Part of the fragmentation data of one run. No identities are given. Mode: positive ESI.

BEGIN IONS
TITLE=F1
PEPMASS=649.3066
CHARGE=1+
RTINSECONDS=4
83.051 7
111.046 12
155.070 100
156.076 7
173.081 17
217.110 30
649.308 18
END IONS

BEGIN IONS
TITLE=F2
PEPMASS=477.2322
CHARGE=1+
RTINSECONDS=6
83.050 5
111.046 17
129.056 5
155.070 100
156.075 6
173.083 27
217.107 22
261.136 6
389.185 4
433.221 5
END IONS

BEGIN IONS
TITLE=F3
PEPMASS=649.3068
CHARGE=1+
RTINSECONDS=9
111.044 15
127.077 7
129.056 4
155.070 100
156.076 11
173.083 27
217.111 33
389.187 3
605.292 7
649.306 22
END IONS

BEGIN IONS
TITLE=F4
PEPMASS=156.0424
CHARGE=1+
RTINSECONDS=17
83.061 4
95.061 6
110.072 100
111.075 6
130.063 5
156.042 49
END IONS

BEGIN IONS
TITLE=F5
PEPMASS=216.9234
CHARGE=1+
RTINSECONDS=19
80.948 79
82.945 20
85.029 58
90.977 24
98.919 13
114.092 100
115.095 7
155.070 8
156.885 22
159.065 12
END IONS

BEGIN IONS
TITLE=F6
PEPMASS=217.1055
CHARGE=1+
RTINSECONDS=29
83.050 4
85.029 100
101.060 4
111.044 14
129.055 5
144.102 4
155.070 26
159.065 19
173.081 19
217.105 98
END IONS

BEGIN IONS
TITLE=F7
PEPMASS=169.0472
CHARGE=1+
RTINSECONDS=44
89.072 2
109.065 3
111.082 7
126.030 9
126.092 5
130.983 2
141.041 19
144.999 2
152.009 5
169.049 100
END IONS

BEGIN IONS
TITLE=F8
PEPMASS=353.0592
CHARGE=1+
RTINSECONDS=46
112.897 5
203.026 4
206.976 3
207.003 100
208.007 9
209.002 6
225.004 22
243.019 10
249.060 6
293.051 6
END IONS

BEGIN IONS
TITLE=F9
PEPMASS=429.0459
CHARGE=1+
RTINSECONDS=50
159.035 4
185.015 16
203.023 100
204.026 7
221.033 62
222.040 5
282.994 6
300.999 16
331.070 81
332.073 14
END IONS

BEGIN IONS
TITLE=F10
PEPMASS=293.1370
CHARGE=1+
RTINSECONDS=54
84.912 5
86.910 3
87.045 4
91.993 3
114.056 3
130.161 13
148.005 5
166.811 3
253.882 3
293.137 100
END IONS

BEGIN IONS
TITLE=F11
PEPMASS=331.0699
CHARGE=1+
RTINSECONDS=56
123.055 10
136.062 9
140.070 4
159.033 7
185.012 21
203.023 100
204.026 7
221.033 55
222.037 5
331.070 25
END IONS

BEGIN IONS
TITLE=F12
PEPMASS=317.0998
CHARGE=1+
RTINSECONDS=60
83.922 6
84.082 6
116.109 6
123.093 7
123.118 7
159.067 26
176.093 8
216.123 100
217.110 9
217.130 26
END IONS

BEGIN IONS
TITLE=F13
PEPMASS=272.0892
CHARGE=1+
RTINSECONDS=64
84.961 6
123.092 75
124.097 6
155.083 5
156.177 33
188.081 5
214.061 14
252.139 5
257.068 12
272.089 100
END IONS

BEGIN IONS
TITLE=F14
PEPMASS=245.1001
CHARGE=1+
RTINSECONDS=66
114.092 45
115.095 3
155.071 4
156.995 4
158.118 11
175.008 7
203.023 4
214.060 3
218.995 3
245.100 100
END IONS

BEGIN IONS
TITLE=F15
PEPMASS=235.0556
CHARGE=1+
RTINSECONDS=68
107.008 26
111.044 35
128.071 31
155.070 59
173.081 24
209.040 23
211.942 20
213.923 53
217.107 20
235.055 100
END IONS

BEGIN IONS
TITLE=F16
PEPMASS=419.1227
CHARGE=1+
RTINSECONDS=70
140.069 5
185.012 11
203.023 34
221.037 15
229.042 20
247.026 6
247.049 100
248.057 10
265.060 13
419.122 27
END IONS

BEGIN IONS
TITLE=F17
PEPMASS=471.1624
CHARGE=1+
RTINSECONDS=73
139.101 1
471.163 100
END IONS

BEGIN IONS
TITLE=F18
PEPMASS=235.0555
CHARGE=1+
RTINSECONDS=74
107.008 24
111.046 19
155.070 42
163.030 15
165.050 23
173.081 22
191.030 20
209.040 27
213.923 45
235.055 100
END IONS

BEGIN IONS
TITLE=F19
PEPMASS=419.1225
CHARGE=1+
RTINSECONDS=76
119.003 4
159.033 5
185.012 9
203.023 31
221.033 15
229.038 17
247.049 100
248.052 11
265.060 14
419.122 30
END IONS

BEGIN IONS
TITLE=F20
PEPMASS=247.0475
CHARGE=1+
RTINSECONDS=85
85.029 100
114.093 14
146.060 23
185.012 10
187.097 16
188.071 49
203.023 25
204.077 13
231.088 13
232.072 13
END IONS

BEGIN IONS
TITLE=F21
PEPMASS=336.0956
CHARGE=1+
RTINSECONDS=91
145.075 53
214.061 100
242.829 45
319.121 60
END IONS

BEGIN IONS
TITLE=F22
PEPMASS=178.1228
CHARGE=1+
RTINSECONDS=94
91.056 16
105.035 22
119.051 52
149.073 11
154.944 8
161.074 13
163.053 7
172.955 34
174.988 13
178.126 100
END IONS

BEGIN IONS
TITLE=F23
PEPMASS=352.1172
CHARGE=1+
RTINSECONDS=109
83.087 3
139.089 3
155.070 19
163.029 5
214.089 14
236.081 100
273.067 6
352.122 9
END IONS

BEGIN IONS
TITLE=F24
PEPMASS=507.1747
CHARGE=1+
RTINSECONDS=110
145.017 3
163.028 22
181.038 5
273.064 100
274.068 13
291.075 35
292.078 5
END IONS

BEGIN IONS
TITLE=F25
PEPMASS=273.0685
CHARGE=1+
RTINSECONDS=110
100.991 9
119.002 21
135.117 4
137.012 8
145.017 9
163.028 100
164.031 5
181.038 26
255.054 6
273.065 86
END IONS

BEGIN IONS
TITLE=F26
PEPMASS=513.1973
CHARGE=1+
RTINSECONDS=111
151.034 20
173.018 6
173.081 5
253.055 4
257.050 21
257.099 13
259.075 8
279.081 100
280.085 13
385.097 5
END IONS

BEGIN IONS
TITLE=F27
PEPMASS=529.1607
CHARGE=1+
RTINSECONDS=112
185.010 7
186.994 4
295.055 100
296.059 11
297.035 14
297.065 5
313.057 26
314.060 3
529.157 19
END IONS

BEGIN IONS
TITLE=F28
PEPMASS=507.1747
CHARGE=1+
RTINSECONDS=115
145.017 4
163.028 22
181.038 4
273.064 100
274.068 14
291.075 37
292.078 5
END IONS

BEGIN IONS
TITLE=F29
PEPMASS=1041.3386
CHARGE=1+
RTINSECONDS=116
279.081 29
295.046 29
313.058 38
335.039 65
423.093 36
463.086 100
551.139 72
573.121 87
701.168 80
702.170 27
END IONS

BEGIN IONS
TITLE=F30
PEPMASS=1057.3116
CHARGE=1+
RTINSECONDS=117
151.036 14
279.081 48
301.063 16
311.018 12
429.110 19
439.064 17
461.047 10
567.109 19
589.093 100
590.095 21
END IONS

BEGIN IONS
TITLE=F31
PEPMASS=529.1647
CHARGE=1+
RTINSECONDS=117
185.010 7
186.997 3
225.008 3
295.055 100
296.059 13
297.035 11
297.064 6
313.057 27
314.065 4
529.157 19
END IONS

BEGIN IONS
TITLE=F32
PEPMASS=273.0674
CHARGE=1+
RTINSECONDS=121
100.993 6
110.073 22
119.002 20
126.091 11
137.012 11
145.019 8
163.028 100
181.038 27
256.149 8
273.065 80
END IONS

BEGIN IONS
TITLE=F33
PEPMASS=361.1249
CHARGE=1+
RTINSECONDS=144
163.028 18
174.000 8
188.016 6
251.080 30
258.019 7
273.064 10
288.029 93
289.032 11
306.039 17
361.125 100
END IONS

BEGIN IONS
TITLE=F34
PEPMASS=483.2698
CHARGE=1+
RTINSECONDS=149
83.086 20
149.071 13
167.081 100
168.085 11
193.097 4
249.160 12
END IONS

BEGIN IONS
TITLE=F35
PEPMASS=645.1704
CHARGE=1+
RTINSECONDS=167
119.002 7
145.017 6
163.028 68
181.038 17
191.023 100
192.026 6
209.033 17
365.066 100
366.069 18
383.076 19
END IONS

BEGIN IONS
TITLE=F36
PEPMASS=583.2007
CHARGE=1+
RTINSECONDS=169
303.095 100
304.098 17
END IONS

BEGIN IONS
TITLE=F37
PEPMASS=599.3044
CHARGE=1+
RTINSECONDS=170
193.100 1
599.304 100
END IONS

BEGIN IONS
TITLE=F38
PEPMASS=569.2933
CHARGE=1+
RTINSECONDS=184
89.060 1
133.088 1
155.071 2
173.081 1
217.111 1
261.137 1
569.294 100
END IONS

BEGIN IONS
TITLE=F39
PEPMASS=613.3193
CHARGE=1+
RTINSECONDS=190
613.226 4
613.319 100
END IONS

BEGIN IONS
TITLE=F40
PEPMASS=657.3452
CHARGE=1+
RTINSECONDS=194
657.346 100
END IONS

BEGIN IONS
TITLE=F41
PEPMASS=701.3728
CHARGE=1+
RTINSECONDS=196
701.372 100
END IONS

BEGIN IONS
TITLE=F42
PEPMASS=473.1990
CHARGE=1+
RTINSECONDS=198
345.151 1
473.199 100
END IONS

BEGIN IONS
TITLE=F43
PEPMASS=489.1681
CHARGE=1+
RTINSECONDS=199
145.017 5
163.028 23
251.080 92
252.083 9
255.054 8
273.064 34
291.075 8
361.117 36
362.120 5
489.167 100
END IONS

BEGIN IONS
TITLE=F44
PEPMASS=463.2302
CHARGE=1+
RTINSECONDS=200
238.096 3
463.230 100
END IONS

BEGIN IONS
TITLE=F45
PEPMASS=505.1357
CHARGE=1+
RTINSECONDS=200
123.092 19
179.000 72
245.047 21
267.052 37
271.026 68
288.029 46
289.036 79
377.089 100
378.092 20
505.136 96
END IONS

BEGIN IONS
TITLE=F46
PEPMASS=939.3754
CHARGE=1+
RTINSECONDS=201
163.028 7
251.080 50
252.083 4
255.054 3
273.064 19
291.075 5
361.117 23
362.120 4
489.164 100
490.167 24
END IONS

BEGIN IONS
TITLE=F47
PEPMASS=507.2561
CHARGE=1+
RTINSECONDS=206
506.256 1
507.256 100
END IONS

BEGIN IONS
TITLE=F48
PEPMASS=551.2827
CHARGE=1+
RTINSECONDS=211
551.283 100
END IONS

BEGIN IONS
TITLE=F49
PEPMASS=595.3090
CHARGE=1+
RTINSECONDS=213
594.309 1
595.309 100
END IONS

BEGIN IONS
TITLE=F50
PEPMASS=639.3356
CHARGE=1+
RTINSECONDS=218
638.332 1
639.234 4
639.335 100
END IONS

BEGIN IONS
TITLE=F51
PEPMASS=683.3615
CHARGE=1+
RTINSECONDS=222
682.358 1
683.361 100
END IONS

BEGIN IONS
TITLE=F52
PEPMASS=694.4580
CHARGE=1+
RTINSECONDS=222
89.060 5
103.076 100
104.079 6
117.091 3
147.102 44
148.105 4
END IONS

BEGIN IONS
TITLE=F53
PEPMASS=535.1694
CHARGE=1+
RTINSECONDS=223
89.060 3
103.076 4
104.080 1
123.093 1
133.086 2
147.101 1
177.114 1
493.261 1
535.169 100
END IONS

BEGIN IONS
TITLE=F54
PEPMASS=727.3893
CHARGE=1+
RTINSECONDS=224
251.085 1
727.388 100
END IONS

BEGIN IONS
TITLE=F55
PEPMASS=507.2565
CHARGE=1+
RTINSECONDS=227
507.257 100
END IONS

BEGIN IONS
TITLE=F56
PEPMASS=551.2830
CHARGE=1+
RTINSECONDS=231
273.101 1
551.283 100
END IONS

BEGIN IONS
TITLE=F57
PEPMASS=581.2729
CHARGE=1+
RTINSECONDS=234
111.044 23
155.070 100
173.081 23
193.097 20
217.107 14
231.113 19
259.107 74
260.111 15
303.134 17
581.268 16
END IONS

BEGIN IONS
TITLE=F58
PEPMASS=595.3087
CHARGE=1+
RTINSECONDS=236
130.159 1
595.309 100
END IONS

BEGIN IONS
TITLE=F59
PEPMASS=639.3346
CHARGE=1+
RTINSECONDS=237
639.234 4
639.335 100
END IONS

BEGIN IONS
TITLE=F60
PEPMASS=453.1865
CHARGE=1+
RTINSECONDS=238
111.044 14
155.070 55
173.081 32
175.050 8
217.107 28
219.076 100
220.080 14
237.087 11
261.133 18
453.186 7
END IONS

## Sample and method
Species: Homo sapiens
MS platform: Q Exactive
Preparation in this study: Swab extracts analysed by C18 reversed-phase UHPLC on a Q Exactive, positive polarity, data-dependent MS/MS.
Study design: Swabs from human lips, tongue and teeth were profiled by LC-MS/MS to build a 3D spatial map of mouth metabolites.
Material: mouth swab
Method: C18 RP-UHPLC, Q Exactive, positive mode
Study: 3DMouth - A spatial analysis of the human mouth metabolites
